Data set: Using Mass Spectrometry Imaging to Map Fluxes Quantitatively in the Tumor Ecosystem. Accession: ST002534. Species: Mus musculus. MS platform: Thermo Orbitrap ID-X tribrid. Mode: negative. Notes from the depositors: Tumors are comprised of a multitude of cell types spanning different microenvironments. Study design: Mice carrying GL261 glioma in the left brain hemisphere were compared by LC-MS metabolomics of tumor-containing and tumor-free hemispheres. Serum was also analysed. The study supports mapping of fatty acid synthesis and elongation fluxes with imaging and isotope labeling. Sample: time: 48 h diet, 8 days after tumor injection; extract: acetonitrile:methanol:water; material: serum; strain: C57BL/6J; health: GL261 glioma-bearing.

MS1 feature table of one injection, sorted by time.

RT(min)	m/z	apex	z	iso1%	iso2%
9.30	315.861	3.5e3	-	-	-
9.30	207.015	3.2e3	-	-	-
9.30	95.953	2.9e3	-	-	-
9.30	414.830	2.8e3	-	-	-
9.34	94.990	9.5e3	-	-	-
9.34	116.929	5.7e3	-	-	-
9.34	325.848	3.3e3	-	-	-
9.34	311.353	2.7e3	-	-	-
9.37	625.777	4.3e3	-	-	-
9.37	352.900	3.9e3	-	-	-
9.37	272.936	2.7e3	-	-	-
9.41	92.036	6.0e3	-	-	-
9.45	805.951	5.3e3	-	-	-
9.45	255.227	4.0e3	-	-	-
9.45	653.932	3.2e3	-	-	-
9.45	827.933	2.7e3	-	-	-
9.48	629.986	1.1e4	1	12	-
9.48	125.900	9.6e3	-	-	-
9.48	372.892	6.7e3	-	-	-
9.48	116.073	6.3e3	-	-	-
9.48	454.021	5.1e3	-	-	-
9.48	412.848	3.4e3	-	-	-
9.52	350.935	7.0e3	-	-	-
9.56	174.962	3.1e4	-	-	-
9.56	156.950	2.5e4	-	-	-
9.56	78.961	1.4e4	-	-	-
9.56	89.026	7.2e3	-	-	-
9.56	255.242	4.5e3	-	-	-
9.56	91.024	3.7e3	-	-	-
9.59	274.883	5.4e4	-	-	-
9.59	116.929	1.6e4	-	-	-
9.59	275.882	3.4e3	-	-	-
9.59	325.851	2.7e3	-	-	-
9.63	194.906	5.1e3	-	-	-
9.63	279.235	5.1e3	-	-	-
9.63	173.424	3.2e3	-	-	-
9.63	332.341	2.9e3	-	-	-
9.67	116.929	9.5e3	-	-	-
9.67	564.842	5.4e3	-	-	-
9.70	79.957	2.5e4	-	-	-
